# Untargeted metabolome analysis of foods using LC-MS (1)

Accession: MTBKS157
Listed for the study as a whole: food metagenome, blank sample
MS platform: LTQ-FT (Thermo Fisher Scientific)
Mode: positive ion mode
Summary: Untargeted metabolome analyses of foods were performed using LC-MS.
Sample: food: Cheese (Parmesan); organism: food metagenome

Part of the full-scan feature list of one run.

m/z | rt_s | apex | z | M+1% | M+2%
569.295 | 648 | 6.0e5 | 2 | 41 | -
626.373 | 648 | 6.0e5 | 2 | 65 | -
580.282 | 648 | 5.2e5 | 2 | 73 | -
572.301 | 648 | 5.2e5 | - | - | -
710.410 | 648 | 4.8e5 | 2 | 91 | -
791.448 | 648 | 4.7e5 | 1 | 52 | -
734.377 | 648 | 3.9e5 | 2 | 80 | -
377.171 | 648 | 3.8e5 | - | - | -
545.248 | 648 | 3.7e5 | - | - | -
821.419 | 648 | 3.7e5 | 2 | 77 | -
748.364 | 648 | 3.3e5 | - | - | -
691.350 | 648 | 3.3e5 | - | - | -
814.428 | 648 | 3.1e5 | - | - | -
722.397 | 648 | 3.1e5 | - | - | -
679.332 | 648 | 2.7e5 | - | - | -
707.348 | 648 | 2.4e5 | - | - | -
967.413 | 648 | 2.3e5 | - | - | -
361.194 | 648 | 2.0e5 | - | - | -
677.019 | 648 | 1.7e5 | - | - | -
529.276 | 648 | 1.6e5 | - | - | -
661.807 | 648 | 1.4e5 | - | - | -
553.322 | 651 | 8.7e5 | 2 | 76 | -
775.471 | 651 | 8.2e5 | 1 | 68 | 46
656.344 | 651 | 7.9e5 | 2 | 71 | -
661.315 | 651 | 5.4e5 | - | - | -
637.364 | 651 | 5.0e5 | 2 | 71 | -
664.328 | 651 | 4.7e5 | 2 | 54 | -
488.260 | 651 | 4.4e5 | - | - | -
648.356 | 651 | 4.3e5 | 2 | 89 | -
583.295 | 651 | 4.1e5 | - | - | -
832.419 | 651 | 3.0e5 | - | - | -
562.951 | 651 | 3.0e5 | - | - | -
836.419 | 651 | 2.5e5 | - | - | -
573.297 | 651 | 2.4e5 | - | - | -
650.329 | 651 | 1.9e5 | - | - | -
610.561 | 651 | 1.5e5 | - | - | -
404.219 | 651 | 1.4e5 | - | - | -
846.060 | 651 | 1.4e5 | - | - | -
560.760 | 651 | 8.2e4 | - | - | -
629.380 | 653 | 8.6e5 | 1 | 48 | 22
458.298 | 653 | 8.2e5 | 2 | 45 | -
564.316 | 653 | 6.2e5 | - | - | -
659.351 | 653 | 5.7e5 | 1 | 46 | -
575.309 | 653 | 5.3e5 | - | - | -
667.836 | 653 | 4.9e5 | 2 | 125 | -
542.335 | 653 | 3.8e5 | - | - | -
614.739 | 653 | 2.6e5 | - | - | -
473.766 | 653 | 2.5e5 | - | - | -
612.644 | 653 | 2.4e5 | - | - | -
562.070 | 653 | 2.3e5 | - | - | -
516.972 | 653 | 2.1e5 | - | - | -
594.786 | 653 | 1.5e5 | - | - | -
839.150 | 653 | 1.3e5 | - | - | -
491.269 | 655 | 8.3e5 | 2 | 40 | -
586.301 | 655 | 6.0e5 | - | - | -
678.327 | 655 | 5.9e5 | 2 | 85 | -
670.344 | 655 | 5.6e5 | - | - | -
597.292 | 655 | 5.0e5 | - | - | -
743.393 | 655 | 3.3e5 | - | - | -
962.243 | 655 | 2.7e5 | - | - | -
857.407 | 655 | 2.7e5 | - | - | -
567.241 | 655 | 2.5e5 | - | - | -
519.210 | 655 | 1.9e5 | - | - | -
681.339 | 660 | 7.6e5 | - | - | -
315.200 | 660 | 5.0e5 | - | - | -
302.182 | 660 | 3.0e5 | - | - | -
169.095 | 660 | 2.1e5 | - | - | -
560.318 | 660 | 2.0e5 | - | - | -
518.834 | 660 | 1.7e5 | - | - | -
427.152 | 664 | 8.2e5 | - | - | -
359.164 | 664 | 7.9e5 | - | - | -
663.227 | 664 | 7.5e5 | - | - | -
337.182 | 664 | 6.3e5 | - | - | -
536.215 | 664 | 5.9e5 | - | - | -
495.139 | 664 | 4.2e5 | - | - | -
156.077 | 664 | 9.2e4 | - | - | -
191.077 | 668 | 2.8e5 | - | - | -
368.128 | 668 | 1.9e5 | - | - | -
216.923 | 676 | 1.8e5 | - | - | -
332.840 | 680 | 1.1e5 | - | - | -
440.725 | 685 | 1.7e5 | - | - | -
382.767 | 685 | 1.7e5 | - | - | -
266.849 | 685 | 1.3e5 | - | - | -
568.668 | 685 | 1.1e5 | - | - | -
380.770 | 685 | 1.1e5 | - | - | -
264.852 | 685 | 1.0e5 | - | - | -
618.595 | 685 | 9.8e4 | - | - | -
586.732 | 685 | 9.0e4 | - | - | -
560.635 | 685 | 8.4e4 | - | - | -
468.815 | 685 | 8.0e4 | - | - | -
438.727 | 685 | 7.6e4 | - | - | -
430.696 | 689 | 1.7e5 | - | - | -
324.808 | 689 | 1.6e5 | - | - | -
314.779 | 689 | 1.5e5 | - | - | -
322.811 | 689 | 1.5e5 | - | - | -
372.737 | 689 | 1.3e5 | - | - | -
256.820 | 689 | 1.1e5 | - | - | -
206.894 | 689 | 1.0e5 | - | - | -
208.891 | 689 | 7.2e4 | - | - | -
334.837 | 693 | 1.2e5 | - | - | -
280.092 | 697 | 2.0e5 | - | - | -
175.119 | 701 | 2.1e5 | - | - | -
271.964 | 701 | 1.5e5 | - | - | -
249.982 | 701 | 1.4e5 | - | - | -
959.669 | 701 | 1.1e5 | - | - | -
747.086 | 701 | 9.7e4 | - | - | -
561.194 | 701 | 8.4e4 | - | - | -
518.836 | 701 | 7.9e4 | - | - | -
524.082 | 704 | 2.1e5 | - | - | -
737.080 | 704 | 2.0e5 | - | - | -
258.110 | 704 | 1.9e5 | - | - | -
612.644 | 704 | 1.2e5 | - | - | -
748.645 | 704 | 8.9e4 | - | - | -
346.060 | 704 | 6.9e4 | - | - | -
574.058 | 709 | 7.2e5 | 1 | 20 | -
361.059 | 709 | 6.3e5 | 1 | 13 | -
530.094 | 709 | 5.7e5 | - | - | -
596.040 | 709 | 5.4e5 | 1 | 21 | -
339.077 | 709 | 4.8e5 | - | - | -
383.041 | 709 | 4.6e5 | - | - | -
765.076 | 709 | 4.4e5 | - | - | -
743.093 | 709 | 4.3e5 | 1 | 27 | -
721.111 | 709 | 3.7e5 | - | - | -
568.050 | 709 | 1.8e5 | - | - | -
592.048 | 709 | 9.2e4 | - | - | -
399.014 | 709 | 6.7e4 | - | - | -
508.112 | 712 | 3.5e5 | - | - | -
959.690 | 733 | 1.0e5 | - | - | -
394.563 | 733 | 1.0e5 | - | - | -
481.134 | 733 | 7.4e4 | - | - | -
1125.874 | 733 | 7.3e4 | - | - | -
482.101 | 733 | 5.3e4 | - | - | -
426.137 | 736 | 2.4e5 | - | - | -
373.207 | 736 | 2.1e5 | - | - | -
311.074 | 736 | 1.7e5 | - | - | -
390.160 | 736 | 1.3e5 | - | - | -
541.202 | 736 | 1.1e5 | - | - | -
562.950 | 736 | 1.1e5 | - | - | -
964.818 | 736 | 1.0e5 | - | - | -
750.202 | 736 | 9.6e4 | - | - | -
519.209 | 736 | 9.4e4 | - | - | -
516.971 | 736 | 9.0e4 | - | - | -
1124.106 | 736 | 6.4e4 | - | - | -
313.070 | 736 | 3.6e4 | - | - | -
483.242 | 739 | 4.3e5 | 1 | 19 | -
493.223 | 739 | 1.8e5 | - | - | -
368.179 | 739 | 1.4e5 | - | - | -
843.094 | 739 | 1.1e5 | - | - | -
610.571 | 739 | 7.5e4 | - | - | -
560.322 | 739 | 7.5e4 | - | - | -
747.086 | 739 | 7.3e4 | - | - | -
219.134 | 742 | 7.0e5 | - | - | -
446.223 | 742 | 6.9e5 | - | - | -
477.170 | 742 | 4.7e5 | - | - | -
468.206 | 742 | 4.3e5 | - | - | -
490.187 | 742 | 3.2e5 | - | - | -
459.242 | 742 | 3.0e5 | - | - | -
250.079 | 742 | 3.0e5 | - | - | -
455.188 | 742 | 2.5e5 | - | - | -
708.314 | 742 | 2.5e5 | - | - | -
502.187 | 742 | 2.3e5 | - | - | -
241.115 | 742 | 2.2e5 | - | - | -
481.226 | 742 | 1.4e5 | - | - | -
614.733 | 742 | 1.4e5 | - | - | -
517.716 | 742 | 1.2e5 | - | - | -
334.197 | 742 | 1.2e5 | - | - | -
563.830 | 742 | 7.1e4 | - | - | -
157.097 | 742 | 6.9e4 | - | - | -
847.062 | 742 | 6.1e4 | - | - | -
846.080 | 742 | 5.9e4 | - | - | -
337.160 | 745 | 2.0e5 | - | - | -
512.171 | 745 | 1.5e5 | - | - | -
499.151 | 745 | 1.4e5 | - | - | -
521.133 | 745 | 1.1e5 | - | - | -
967.417 | 745 | 8.8e4 | - | - | -
561.193 | 745 | 8.5e4 | - | - | -
612.642 | 745 | 8.4e4 | - | - | -
471.169 | 745 | 8.1e4 | - | - | -
493.149 | 745 | 4.4e4 | - | - | -
402.245 | 751 | 4.2e5 | 1 | 20 | -
424.227 | 751 | 1.2e5 | - | - | -
350.156 | 751 | 8.0e4 | - | - | -
257.074 | 751 | 5.7e4 | - | - | -
397.218 | 755 | 8.5e4 | - | - | -
277.103 | 763 | 7.5e4 | - | - | -
299.084 | 763 | 3.7e4 | - | - | -
506.346 | 763 | 2.0e4 | - | - | -
471.290 | 776 | 1.8e5 | - | - | -
519.210 | 780 | 9.4e4 | - | - | -
518.837 | 783 | 5.2e4 | - | - | -
269.135 | 786 | 5.1e5 | - | - | -
325.088 | 786 | 1.2e5 | - | - | -
235.165 | 789 | 5.4e5 | - | - | -
118.086 | 789 | 1.6e5 | - | - | -
615.785 | 792 | 4.6e4 | - | - | -
159.113 | 798 | 1.6e5 | - | - | -
610.561 | 798 | 1.5e5 | - | - | -
1125.868 | 798 | 9.7e4 | - | - | -
722.256 | 799 | 9.1e5 | - | - | -
700.276 | 799 | 4.7e5 | - | - | -
